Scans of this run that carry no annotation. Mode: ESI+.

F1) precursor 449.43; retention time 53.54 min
++ [15-50%]: [365.3608; 323.2860; 309.2715; 291.1906; 281.2340; 267.2294; 253.2102; 225.1649; 141.1357]
+++ [above 50% of base peak]: [431.4453]

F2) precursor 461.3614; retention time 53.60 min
++ [15-50%]: [443.5236; 321.2172; 307.2080; 149.0470; 99.1127; 85.1177]
+++ [above 50% of base peak]: [303.1282; 289.1342; 155.1329; 141.1187]

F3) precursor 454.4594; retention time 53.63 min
+ [below 15%]: [424.5040; 408.4259; 401.4900; 398.2912; 380.4387; 167.1573; 123.1389]
++ [15-50%]: [437.4757; 436.4903]
+++ [above 50% of base peak]: [419.4087]

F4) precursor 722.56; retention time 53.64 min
+ [below 15%]: [704.6534; 598.5209; 597.5284; 364.2711; 359.3578; 284.2845; 283.2478; 186.0486]
++ [15-50%]: [185.0716]
+++ [above 50% of base peak]: [184.0843]

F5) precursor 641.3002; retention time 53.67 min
+ [below 15%]: [622.9276; 622.3101; 249.1938]
++ [15-50%]: [340.0864]
+++ [above 50% of base peak]: [624.2231; 267.2563]

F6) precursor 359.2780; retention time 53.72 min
++ [15-50%]: [342.3742; 327.2600; 289.2777; 251.1394; 247.0814; 163.1405]
+++ [above 50% of base peak]: [341.2616; 331.3950; 303.1982; 135.0226]

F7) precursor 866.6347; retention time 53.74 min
+ [below 15%]: [849.7598; 848.7843; 831.5858; 807.7219; 806.7459; 681.0667; 524.8236]
++ [15-50%]: [808.7500; 184.0531]
+++ [above 50% of base peak]: [681.6842]

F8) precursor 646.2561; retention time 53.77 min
+ [below 15%]: [637.7078; 601.6380; 600.9013; 589.4785; 588.6572; 585.5814]
++ [15-50%]: [629.5092; 590.4806]
+++ [above 50% of base peak]: [628.6208; 627.6692]

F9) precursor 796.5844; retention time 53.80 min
+ [below 15%]: [778.8348; 655.6154]
++ [15-50%]: [737.5604]
+++ [above 50% of base peak]: [184.0501]

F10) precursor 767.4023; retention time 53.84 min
++ [15-50%]: [625.6232; 184.0644]
+++ [above 50% of base peak]: [750.3828; 626.6007]

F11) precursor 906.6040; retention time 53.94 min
+ [below 15%]: [872.7789; 495.5986]
++ [15-50%]: [889.7025; 887.7424; 877.1509; 871.7403; 848.5891; 846.6445]
+++ [above 50% of base peak]: [888.7196; 847.5583]

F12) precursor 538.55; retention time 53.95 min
+ [below 15%]: [503.5363; 482.4089; 475.5077; 310.3650; 298.3324]
++ [15-50%]: [520.6723]
+++ [above 50% of base peak]: [521.4888]

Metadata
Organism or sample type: Homo sapiens
Acquired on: LTQ Orbitrap Velos
Preparation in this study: MPLEx chloroform/methanol extraction, lipid (organic) phase analysed by LC-MS/MS on LTQ Orbitrap Velos, HSS T3 column, positive mode.
Material: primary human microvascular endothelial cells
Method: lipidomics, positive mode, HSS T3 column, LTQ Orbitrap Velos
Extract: MPLEx chloroform phase (lipids)
Time: 48 h
Treatment: icMERS-CoV infection
Title: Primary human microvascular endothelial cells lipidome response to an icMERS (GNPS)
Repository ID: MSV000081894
